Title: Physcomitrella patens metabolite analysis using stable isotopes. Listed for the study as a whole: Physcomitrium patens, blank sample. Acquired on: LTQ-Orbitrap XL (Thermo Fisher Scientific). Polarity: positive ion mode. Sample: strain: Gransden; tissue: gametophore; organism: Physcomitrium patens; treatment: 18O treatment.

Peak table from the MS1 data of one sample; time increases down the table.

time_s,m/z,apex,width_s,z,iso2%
336,622.630,3.9e5,7,-,-
336,782.521,2.8e5,5,-,-
336,706.591,2.7e5,5,-,-
336,248.829,2.1e5,12,-,-
336,780.524,1.7e5,7,-,-
336,866.483,1.6e5,7,-,-
338,448.741,8.3e5,7,-,-
338,524.672,8.1e5,7,-,-
338,522.674,7.7e5,7,-,-
338,366.778,6.1e5,7,-,-
338,608.633,6.0e5,12,-,-
338,532.703,5.9e5,7,-,-
338,450.739,5.6e5,7,-,-
338,198.854,5.3e5,7,-,-
338,596.607,4.5e5,7,-,-
338,360.717,3.3e5,5,-,-
338,362.714,2.4e5,5,-,-
338,322.761,1.5e5,10,-,-
338,434.650,1.4e5,5,-,-
338,436.647,1.3e5,7,-,-
339,260.761,7.8e5,7,-,-
339,188.825,7.0e5,7,-,-
339,336.691,5.4e5,5,-,-
339,274.785,4.8e5,5,-,-
339,334.693,3.9e5,5,-,-
339,116.891,3.2e5,7,-,-
339,338.688,3.0e5,5,-,-
339,264.755,1.9e5,7,-,-
339,190.824,1.5e5,5,-,-
339,231.989,1.4e5,7,-,-
339,194.033,1.4e5,10,-,-
341,255.894,6.1e5,5,-,-
341,432.768,2.8e5,7,-,-
341,302.988,2.2e5,7,-,-
341,261.146,1.7e5,7,-,-
341,506.700,1.6e5,12,-,-
343,175.119,8.2e5,7,-,-
343,209.957,8.0e5,8,-,-
343,219.027,6.1e5,10,-,-
343,283.889,4.5e5,5,-,-
343,358.835,3.7e5,5,-,-
343,173.015,2.8e5,5,-,-
343,434.765,1.2e5,9,-,-
343,166.914,1.2e5,7,-,-
345,379.966,6.7e5,5,-,-
345,345.889,6.6e5,8,-,-
345,306.950,5.4e5,6,-,-
345,344.905,4.5e5,8,-,-
345,342.010,3.7e5,5,-,-
345,140.082,2.6e5,8,-,-
345,172.001,1.5e5,6,-,-
345,347.888,1.4e5,5,-,-
346,307.934,3.3e5,8,-,-
346,116.034,3.0e5,11,-,-
346,310.829,2.0e5,11,-,-
346,448.178,2.0e5,6,-,-
346,317.086,1.9e5,5,-,-
346,393.982,1.9e5,8,-,-
346,355.042,1.5e5,5,-,-
346,285.120,1.3e5,6,-,-
346,198.294,1.2e5,14,-,-
348,265.123,5.8e5,9,1,-
348,222.988,5.7e5,12,-,-
348,418.942,5.0e5,8,-,-
348,133.062,3.2e5,9,-,-
348,554.875,2.8e5,6,-,-
348,265.128,2.7e5,9,-,-
348,356.026,2.7e5,9,-,-
348,147.080,2.6e5,5,-,-
348,358.921,2.2e5,9,-,-
348,491.959,1.8e5,8,-,-
348,134.559,1.6e5,9,-,-
348,123.079,1.6e5,6,-,-
348,322.963,1.5e5,8,-,-
348,133.063,1.5e5,11,-,-
348,320.006,1.3e5,6,-,-
349,320.965,8.3e5,9,-,-
349,401.045,7.9e5,9,1,-
349,339.045,6.7e5,11,1,37
349,331.102,6.4e5,8,1,-
349,429.079,4.5e5,8,-,-
349,467.035,3.9e5,8,-,-
349,167.022,3.9e5,8,-,-
349,527.056,3.9e5,8,-,-
349,122.070,3.8e5,14,-,-
349,627.194,3.4e5,6,1,-
349,369.058,3.3e5,8,1,15
349,565.012,3.2e5,8,-,-
349,547.114,3.1e5,6,-,-
349,456.898,2.5e5,9,-,-
349,499.022,2.2e5,6,-,-
349,516.919,2.0e5,9,-,-
349,182.004,1.7e5,11,-,-
349,602.968,1.5e5,8,-,-
349,662.988,1.4e5,8,-,-
349,449.137,1.4e5,8,-,-
349,683.047,1.2e5,6,-,-
351,265.125,4.9e5,8,1,-
351,522.215,4.6e5,6,-,-
351,265.098,4.4e5,11,1,-
351,147.073,3.2e5,9,-,-
351,265.130,2.4e5,8,-,-
351,144.618,2.3e5,9,-,-
351,147.082,1.8e5,9,-,-
351,148.073,1.8e5,9,-,-
351,147.070,1.6e5,6,-,-
351,265.170,1.3e5,9,-,-
351,265.053,1.2e5,9,-,-
352,394.043,5.7e5,8,-,-
352,431.999,3.2e5,6,-,-
352,492.020,2.5e5,6,-,-
352,529.976,1.8e5,9,-,-
352,196.095,1.5e5,14,-,-
352,272.873,1.5e5,12,-,-
352,147.072,1.4e5,12,-,-
352,578.068,1.2e5,9,-,-
352,502.157,1.2e5,6,-,-
354,391.183,2.5e5,11,-,-
354,309.058,1.4e5,9,-,-
354,198.296,1.2e5,12,-,-
355,435.992,3.0e5,8,-,-
355,338.015,2.9e5,8,-,-
355,557.162,2.4e5,8,-,-
355,282.118,2.2e5,11,1,-
355,158.021,1.3e5,6,-,-
355,132.066,1.2e5,11,-,-
357,408.173,4.0e5,9,1,-
357,238.049,3.3e5,8,-,-
357,519.206,3.0e5,8,-,-
357,397.074,2.1e5,9,-,-
357,443.119,1.5e5,6,-,-
357,321.949,1.4e5,6,-,-
357,464.014,1.2e5,6,-,-
358,133.561,4.8e5,6,-,-
358,148.080,4.7e5,6,-,-
358,177.087,4.6e5,8,-,-
358,294.130,2.4e5,11,-,-
358,148.053,2.1e5,9,-,-
358,262.109,1.9e5,11,-,-
358,148.068,1.8e5,8,-,-
358,621.177,1.5e5,9,-,-
360,409.157,5.2e5,8,1,-
360,219.027,4.3e5,19,1,-
360,221.113,2.8e5,8,-,-
360,263.101,2.8e5,9,-,-
360,784.296,2.2e5,8,1,-
360,317.101,2.0e5,6,-,-
360,134.081,1.9e5,8,-,-
360,506.172,1.8e5,8,-,-
360,474.068,1.2e5,6,-,-
362,186.016,8.3e5,11,1,8
362,148.058,4.9e5,11,-,-
362,490.177,4.7e5,8,1,14
362,148.066,3.9e5,8,-,-
362,148.065,3.7e5,11,-,-
362,148.064,3.3e5,11,-,-
362,328.124,2.1e5,8,-,-
362,148.071,1.7e5,6,-,-
362,149.057,1.7e5,8,-,-
362,148.070,1.6e5,9,-,-
362,476.161,1.6e5,9,-,-
362,604.220,1.6e5,6,1,-
362,262.092,1.4e5,5,-,-
362,333.070,1.4e5,11,-,-
362,262.116,1.3e5,9,-,-
362,148.046,1.2e5,8,-,-
362,367.064,1.2e5,13,-,-
363,561.156,5.7e5,11,1,9
363,104.070,3.0e5,6,-,-
363,166.053,2.5e5,8,-,-
363,599.111,1.7e5,6,-,-
363,176.103,1.7e5,8,-,-
363,485.068,1.4e5,8,-,-
363,371.026,1.3e5,5,-,-
365,564.214,1.2e5,8,-,-
366,134.056,8.4e5,5,-,-
366,252.974,2.2e5,8,-,-
366,455.116,1.7e5,10,-,-
368,323.131,7.6e5,8,1,6
368,178.065,6.5e5,5,-,-
368,438.158,5.2e5,10,1,-
368,296.134,2.2e5,8,-,-
368,429.028,1.7e5,7,-,-
370,117.029,6.7e5,10,-,-
370,135.040,3.8e5,10,-,-
370,591.163,2.9e5,10,1,65
370,264.130,2.8e5,9,-,-
370,237.097,1.9e5,8,-,-
370,593.215,1.7e5,8,-,-
371,177.056,3.0e5,7,1,10
371,204.087,2.9e5,10,-,-
371,304.162,2.6e5,7,-,-
371,177.054,2.5e5,12,-,-
371,120.091,1.7e5,7,-,-
371,267.127,1.7e5,41,-,-
371,146.081,1.5e5,27,-,-
373,178.059,6.2e5,12,1,-
373,969.308,5.3e5,9,2,-
373,354.114,5.0e5,11,-,-
373,900.258,2.9e5,9,-,-
